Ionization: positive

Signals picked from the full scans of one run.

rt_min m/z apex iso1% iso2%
3.61 1161.293 4.8e2 63 23
3.61 613.143 1.2e2 - -
3.61 579.134 1.1e2 - -
3.64 438.189 2.4e2 26 -
3.64 436.174 1.0e2 - -
3.65 177.054 1.4e2 - -
3.66 177.056 9.6e1 - -
3.67 449.107 2.3e2 19 7
3.67 467.118 1.5e2 - -
3.70 401.157 1.1e2 - -
3.77 408.178 2.5e2 - -
3.78 595.165 5.5e2 22 14
3.78 265.157 9.7e1 - -
3.81 582.153 3.4e3 - -
3.81 584.158 2.5e2 - -
3.81 603.134 2.0e2 - -
3.81 1742.442 1.3e2 66 -
3.81 1214.212 1.1e2 103 50
3.81 563.136 2.7e2 - -
3.81 580.143 2.3e2 - -
3.81 579.135 1.3e2 - -
3.81 1183.278 1.1e2 - -
3.82 406.167 1.3e2 - -
3.84 727.210 1.6e2 35 -
3.85 603.127 2.0e2 - -
3.86 408.179 2.9e2 26 -
3.86 583.156 1.1e3 - -
3.86 1161.294 4.3e2 57 23
3.86 563.140 3.3e2 37 -
3.86 1741.438 1.7e2 - -
3.86 613.141 1.6e2 33 -
3.87 245.185 1.9e2 - -
3.87 1725.443 1.2e2 - -
3.88 1145.298 2.8e2 50 -
3.89 566.157 3.8e3 33 -
3.89 547.144 4.0e2 - -
3.89 1129.304 2.1e2 - -
3.89 587.139 1.7e2 33 -
3.89 548.154 1.1e2 - -
3.93 612.165 5.2e3 34 9
3.93 449.105 5.2e2 27 -
3.93 1221.315 3.8e2 57 -
3.93 610.150 3.1e2 - -
3.93 612.732 1.9e2 - -
3.93 664.072 1.7e2 - -
3.93 643.152 1.6e2 35 -
3.93 1274.227 1.4e2 93 -
3.93 1832.478 1.4e2 - -
3.93 209.157 1.0e2 - -
3.94 633.141 2.0e2 34 -
3.94 609.146 1.7e2 - -
3.95 665.084 1.5e2 - -
3.95 515.139 1.3e2 - -
3.97 757.223 1.9e2 41 -
3.98 422.161 1.5e2 - -
3.99 291.176 1.3e2 - -
4.00 595.165 7.5e2 34 9
4.02 337.056 1.4e2 - -
4.04 652.807 1.9e2 72 -
4.06 245.184 2.1e2 19 -
4.06 587.136 2.0e2 - -
4.06 1129.309 1.3e2 57 -
4.07 547.145 3.0e2 32 -
4.08 566.155 3.1e3 31 7
4.08 727.205 3.1e2 38 11
4.09 340.069 1.3e3 - -
4.09 730.046 2.7e2 60 -
4.09 1069.117 1.6e2 40 28
4.09 699.116 1.5e2 - -
4.09 1407.185 1.4e2 - -
4.09 437.990 1.2e2 - -
4.11 449.098 2.6e3 - -
4.12 450.108 9.8e2 24 -
4.12 431.096 1.4e2 - -
4.13 448.099 1.7e2 - -
4.16 566.155 4.7e3 35 7
4.16 547.143 6.5e2 30 8
4.16 1129.303 3.4e2 52 22
4.16 1693.459 3.2e2 81 45
4.16 587.138 2.4e2 30 -
4.16 566.673 1.3e2 - -
4.16 566.866 1.1e2 - -
4.16 567.664 1.0e2 - -
4.17 1151.288 2.1e2 56 -
4.17 1182.219 1.3e2 110 -
4.17 565.852 1.0e2 - -
4.19 181.049 1.0e2 - -
4.29 596.166 6.1e3 42 10
4.29 433.110 8.8e2 27 -
4.29 595.871 4.4e2 - -
4.29 596.721 3.6e2 - -
4.29 597.408 2.4e2 96 -
4.29 1211.305 2.0e2 56 33
4.29 595.743 1.4e2 - -
4.29 1784.486 1.4e2 - -
4.30 1242.241 2.0e2 99 51
4.30 649.083 1.5e2 37 -
4.30 597.568 1.0e2 - -
4.30 648.081 1.7e2 - -
4.31 617.150 2.6e2 31 -
